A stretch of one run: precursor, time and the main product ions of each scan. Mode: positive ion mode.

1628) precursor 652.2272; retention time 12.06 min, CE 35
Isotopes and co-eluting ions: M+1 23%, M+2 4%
258.1055; 6%
270.8984; 14%
287.8196; 5%
288.7490; 48%
307.0142; 15%
324.3574; 20%
325.0605; 100%
326.1855; 6%
342.8861; 11%
450.6971; 4%
472.1485; 25%
486.7345; 80%
504.8378; 10%
593.2645; 5%
634.3321; 22%

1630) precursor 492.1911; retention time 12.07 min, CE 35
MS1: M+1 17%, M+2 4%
147.9612; 100%
182.9421; 10%
345.0508; 6%

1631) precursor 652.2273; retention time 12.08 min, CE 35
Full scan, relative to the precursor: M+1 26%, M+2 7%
258.7366; 10%
270.9231; 14%
288.3118; 12%
288.9392; 34%
324.9396; 100%
343.1825; 5%
416.9451; 6%
472.0806; 16%
486.8955; 57%
504.8326; 23%
634.2657; 16%

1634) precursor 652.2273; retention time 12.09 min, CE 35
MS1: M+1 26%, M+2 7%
212.8583; 9%
252.9880; 6%
259.1650; 5%
270.7692; 11%
288.0897; 12%
288.8731; 30%
306.8301; 16%
310.7550; 18%
324.3513; 35%
325.0396; 100%
326.0872; 4%
342.7130; 5%
468.7124; 7%
471.9028; 12%
486.5287; 52%
487.2200; 30%
504.1683; 11%
505.0002; 15%
634.0535; 11%
635.2530; 6%

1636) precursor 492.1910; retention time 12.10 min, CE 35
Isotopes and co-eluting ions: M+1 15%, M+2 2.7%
147.9532; 100%
182.9639; 14%
344.9472; 7%

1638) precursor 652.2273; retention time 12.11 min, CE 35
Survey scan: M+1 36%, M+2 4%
253.2355; 6%
258.7414; 5%
271.0610; 16%
288.8253; 56%
305.8180; 4%
307.0939; 9%
325.2329; 100%
342.9765; 25%
451.2350; 9%
472.0831; 25%
481.0853; 6%
485.1718; 4%
486.6680; 75%
489.3885; 6%
490.1880; 16%
504.8464; 35%
523.9761; 5%
634.1395; 17%

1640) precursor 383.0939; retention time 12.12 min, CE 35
158.8926; 7%
203.1357; 33%
214.2264; 27%
219.2792; 4%
242.1996; 13%
292.1739; 16%
292.9962; 100%
296.1245; 9%
321.0573; 81%
323.2338; 15%
325.1650; 6%
346.2255; 7%
354.6890; 5%
363.9478; 27%
365.1349; 61%

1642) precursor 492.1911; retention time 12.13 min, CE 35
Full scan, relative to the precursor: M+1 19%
147.9607; 100%
149.0645; 5%
182.9759; 13%
344.9733; 8%

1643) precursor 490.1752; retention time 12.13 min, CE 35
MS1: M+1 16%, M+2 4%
147.9808; 100%
360.1591; 7%
378.0735; 6%

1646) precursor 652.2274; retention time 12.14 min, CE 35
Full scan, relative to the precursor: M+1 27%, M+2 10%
241.2863; 5%
253.0512; 8%
270.7272; 8%
289.1828; 20%
306.8348; 6%
324.2833; 23%
324.9500; 100%
342.8368; 12%
430.0261; 5%
468.3740; 7%
469.0889; 11%
471.7536; 9%
485.7656; 7%
486.8434; 36%
499.4176; 8%
554.5248; 6%
615.3044; 8%
634.1815; 8%

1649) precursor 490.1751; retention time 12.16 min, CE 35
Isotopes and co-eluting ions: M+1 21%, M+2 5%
148.0699; 100%
360.1383; 14%
361.2098; 7%
378.1520; 19%
379.2572; 7%

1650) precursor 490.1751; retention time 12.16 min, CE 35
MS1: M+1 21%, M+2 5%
147.9546; 100%
183.0396; 15%
344.9415; 8%

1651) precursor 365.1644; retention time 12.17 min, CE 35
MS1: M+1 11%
146.9387; 10%
165.0780; 13%
183.0086; 100%
203.0359; 9%
274.1588; 28%
283.2011; 9%
305.1251; 12%
346.2962; 5%

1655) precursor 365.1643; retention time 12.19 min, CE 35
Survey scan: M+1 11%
129.0692; 6%
146.9736; 11%
165.0630; 9%
182.9825; 100%
274.1810; 18%
283.3319; 7%
305.1063; 8%
347.2674; 5%

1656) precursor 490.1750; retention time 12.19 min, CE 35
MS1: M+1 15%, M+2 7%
148.0448; 100%
360.0768; 21%
361.2007; 6%
378.0424; 29%
379.0255; 6%

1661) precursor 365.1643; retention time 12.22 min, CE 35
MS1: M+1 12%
147.0184; 13%
165.0449; 15%
182.9710; 100%
274.1762; 14%

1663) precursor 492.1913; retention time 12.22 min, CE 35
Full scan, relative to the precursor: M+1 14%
147.9589; 100%
183.0606; 12%
344.8942; 6%

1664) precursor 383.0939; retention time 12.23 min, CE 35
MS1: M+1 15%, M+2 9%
164.9320; 17%
203.0237; 44%
220.9843; 31%
263.2909; 35%
270.3019; 9%
287.3026; 6%
292.1999; 100%
352.9880; 13%
364.0163; 11%
365.0359; 13%

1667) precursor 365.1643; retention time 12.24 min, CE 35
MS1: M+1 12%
147.0425; 16%
165.0864; 14%
183.0160; 100%
274.1616; 9%
283.2747; 5%
305.1731; 5%

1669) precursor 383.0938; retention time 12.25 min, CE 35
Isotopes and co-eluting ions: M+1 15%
189.1640; 5%
215.1912; 16%
221.0748; 7%
242.2282; 10%
270.3072; 12%
284.9853; 6%
292.2499; 100%

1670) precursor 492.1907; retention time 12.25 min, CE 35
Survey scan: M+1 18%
147.9653; 100%
182.9871; 13%
344.8516; 5%

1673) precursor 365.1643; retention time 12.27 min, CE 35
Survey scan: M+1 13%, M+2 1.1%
147.0341; 13%
164.9667; 10%
183.0106; 100%
274.0917; 17%
283.3265; 5%

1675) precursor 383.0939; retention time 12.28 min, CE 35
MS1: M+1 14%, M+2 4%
165.1210; 14%
182.8677; 12%
202.9407; 7%
213.8899; 23%
219.9433; 12%
221.0317; 100%
292.2143; 36%
293.0709; 16%
321.2914; 38%

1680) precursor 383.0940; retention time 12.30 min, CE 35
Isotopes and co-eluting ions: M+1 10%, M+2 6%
213.9521; 22%
218.9814; 36%
221.0589; 76%
255.3205; 100%
256.7638; 29%
281.2783; 30%
292.2348; 41%
321.1402; 39%
322.8466; 100%
365.2954; 93%
366.1042; 21%

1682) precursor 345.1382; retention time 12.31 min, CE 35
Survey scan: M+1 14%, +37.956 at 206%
147.0480; 15%
165.0499; 15%
183.0151; 100%

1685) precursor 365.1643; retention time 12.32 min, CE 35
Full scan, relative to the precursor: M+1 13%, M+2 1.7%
128.9578; 8%
146.9377; 13%
165.0553; 17%
183.0533; 100%
203.0521; 22%
273.2087; 4%
274.0747; 38%
275.1457; 9%
283.2624; 23%
284.0155; 6%
305.1824; 10%
347.4049; 7%

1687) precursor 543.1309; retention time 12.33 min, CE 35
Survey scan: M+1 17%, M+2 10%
363.0967; 4%
381.1323; 100%

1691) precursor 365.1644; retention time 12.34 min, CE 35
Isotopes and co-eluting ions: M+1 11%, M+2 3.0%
147.0841; 11%
165.0599; 12%
182.9512; 100%
184.9697; 19%
193.0626; 6%
194.1536; 5%
201.1555; 5%
203.0383; 83%
265.2795; 5%
274.1574; 98%
275.1736; 13%
284.1982; 17%
305.0649; 30%
347.0615; 19%

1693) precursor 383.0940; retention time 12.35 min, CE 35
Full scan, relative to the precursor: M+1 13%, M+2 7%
200.9945; 74%
203.1483; 16%
221.0324; 100%
237.1161; 5%
249.2549; 17%
263.2798; 27%

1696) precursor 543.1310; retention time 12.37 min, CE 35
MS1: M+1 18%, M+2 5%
381.0811; 100%

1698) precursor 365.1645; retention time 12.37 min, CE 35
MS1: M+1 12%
183.0629; 27%
185.0930; 33%
193.0558; 14%
203.0695; 100%
245.1689; 18%
274.1535; 93%
275.1730; 28%
284.3435; 32%
305.1570; 48%
347.2196; 27%

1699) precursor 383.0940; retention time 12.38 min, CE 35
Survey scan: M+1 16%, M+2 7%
147.0421; 5%
202.9059; 6%
215.1702; 9%
219.0161; 16%
220.9299; 100%
291.1177; 14%
335.0690; 17%
364.9836; 11%

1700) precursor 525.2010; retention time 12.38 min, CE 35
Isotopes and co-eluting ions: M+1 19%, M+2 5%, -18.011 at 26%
363.1992; 12%
443.5450; 100%
444.2988; 24%

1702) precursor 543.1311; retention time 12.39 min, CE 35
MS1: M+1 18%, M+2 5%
381.1285; 100%

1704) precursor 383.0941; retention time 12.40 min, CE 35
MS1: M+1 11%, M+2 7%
190.0506; 12%
200.9988; 10%
203.1221; 19%
221.0083; 99%
278.8564; 23%
291.3086; 100%

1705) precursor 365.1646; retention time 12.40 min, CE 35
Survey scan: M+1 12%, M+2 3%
185.0599; 11%
203.0795; 100%
245.0285; 6%
274.1886; 35%
275.0450; 20%
282.2148; 7%
283.0577; 19%
283.8312; 47%
305.2088; 42%
347.1500; 15%

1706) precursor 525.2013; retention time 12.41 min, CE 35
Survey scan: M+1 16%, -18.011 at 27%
362.2739; 11%
362.9415; 36%
443.6650; 100%
444.3915; 9%

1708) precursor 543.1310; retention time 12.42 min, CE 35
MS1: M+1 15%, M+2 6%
381.1201; 100%

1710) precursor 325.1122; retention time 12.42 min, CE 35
96.9651; 6%
127.0049; 14%
144.8950; 20%
162.9931; 57%
247.1225; 4%
253.0228; 14%
259.1212; 9%
268.1614; 71%
269.2350; 17%
270.9748; 39%
288.1854; 18%
288.9417; 100%
307.0381; 11%

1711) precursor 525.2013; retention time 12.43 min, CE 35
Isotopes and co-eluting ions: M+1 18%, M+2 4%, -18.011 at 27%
321.2288; 8%
353.7800; 17%
363.1757; 100%
404.0305; 8%
444.3625; 67%
505.8769; 4%

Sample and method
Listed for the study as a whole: Petroselinum crispum, blank sample
Acquired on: LTQ-FT (Thermo Fisher Scientific)
Run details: treatment: cultivation shelf grown, 34S labeled; tissue: shoot; organism: Petroselinum crispum; cultivar: Paramount
Data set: LC-MS analysis of parsley
Accession: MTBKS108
